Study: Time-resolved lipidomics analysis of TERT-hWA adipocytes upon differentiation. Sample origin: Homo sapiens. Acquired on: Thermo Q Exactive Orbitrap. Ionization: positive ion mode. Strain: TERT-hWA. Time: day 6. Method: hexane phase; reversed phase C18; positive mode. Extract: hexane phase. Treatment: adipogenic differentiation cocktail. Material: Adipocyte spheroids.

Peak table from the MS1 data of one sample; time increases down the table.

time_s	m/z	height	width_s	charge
346	400.8281	7.1e4	394	-
346	298.3108	6.4e4	75	-
346	547.4101	5.6e4	51	-
346	300.2537	4.8e4	203	-
346	464.3947	4.6e4	51	-
346	483.3779	4.1e4	27	-
346	284.2222	4.0e4	19	-
346	324.2750	3.7e4	14	-
346	362.2172	2.5e4	32	-
349	401.3418	9.5e4	11	-
349	468.8157	6.4e4	375	-
349	583.2958	4.8e4	51	-
349	307.8571	4.2e4	465	-
349	484.8015	4.0e4	348	-
349	498.8287	3.7e4	16	-
349	258.1703	3.1e4	59	-
349	646.4604	2.5e4	27	-
351	494.8306	6.1e4	359	-
351	1131.6187	4.3e4	11	-
351	310.9133	3.8e4	300	-
351	482.8563	2.7e4	53	-
351	828.8104	2.7e4	22	-
354	484.3796	1.4e5	11	-
354	514.4269	5.9e4	11	-
354	1103.6220	4.8e4	11	1
354	552.7891	3.2e4	137	-
354	752.7910	2.7e4	22	-
357	478.4105	5.8e4	59	-
357	460.7835	3.3e4	134	-
357	412.4157	3.2e4	14	-
357	295.2269	2.9e4	37	-
359	478.1787	2.3e5	43	1
359	567.3218	1.4e5	57	1
359	518.3767	9.6e4	54	-
359	427.2824	5.2e4	54	-
359	375.0668	2.7e4	106	-
362	955.5706	8.6e4	13	-
362	284.1863	4.5e4	389	-
362	331.3211	3.9e4	19	-
365	574.3901	1.8e5	11	-
365	371.1015	4.0e4	70	-
367	519.3605	1.9e5	51	1
367	546.4078	1.4e5	54	-
367	730.2457	1.3e5	13	1
367	490.3454	1.3e5	54	1
367	532.3923	1.2e5	54	1
367	522.3117	9.2e4	54	-
367	364.3577	8.3e4	24	-
367	392.7958	3.3e4	27	-
367	381.3195	3.1e4	19	-
367	264.8528	2.9e4	24	-
370	983.5659	2.5e5	19	1
370	962.6352	1.6e5	19	1
370	967.5915	1.1e5	19	1
370	267.1584	3.1e4	67	-
370	709.8260	2.9e4	29	-
370	278.2693	2.3e4	32	-
373	990.6682	7.1e4	19	1
373	369.4291	5.8e4	96	-
373	831.5754	4.1e4	45	-
373	482.3244	3.8e4	37	-
373	694.8332	2.7e4	24	-
373	454.4624	2.5e4	19	-
373	557.4457	2.4e4	16	-
375	476.3525	1.9e5	8	-
375	280.2484	2.7e4	27	-
378	521.2698	8.0e4	13	-
378	687.4816	6.9e4	29	-
378	622.3902	6.0e4	11	-
378	682.5257	5.5e4	29	-
378	338.7968	3.6e4	43	-
378	640.5369	3.0e4	11	-
378	536.4525	2.9e4	19	-
378	429.2614	2.9e4	21	-
381	661.4658	8.3e4	29	1
381	656.5102	8.0e4	21	-
381	578.4216	6.0e4	13	-
381	579.4251	4.1e4	13	-
381	710.5577	3.9e4	24	-
383	368.4255	2.1e5	85	-
383	684.5407	5.0e4	13	-
383	444.2877	4.3e4	195	-
383	346.2228	3.9e4	276	-
383	615.4879	3.2e4	35	-
383	266.1392	2.8e4	29	-
386	324.3265	1.8e5	11	-
386	283.1758	3.1e4	16	-
389	345.3368	4.5e4	27	-
389	316.2123	3.6e4	391	-
389	294.2642	3.3e4	136	-
389	596.5104	3.3e4	27	-
389	271.2270	2.8e4	53	-
389	740.7659	2.7e4	56	-
391	590.4339	2.5e5	8	-
391	541.2852	2.2e5	8	-
391	495.3954	1.1e5	8	-
391	399.3476	4.9e4	40	-
391	293.1735	4.3e4	327	-
391	476.3736	4.1e4	24	-
394	326.3421	1.5e5	58	-
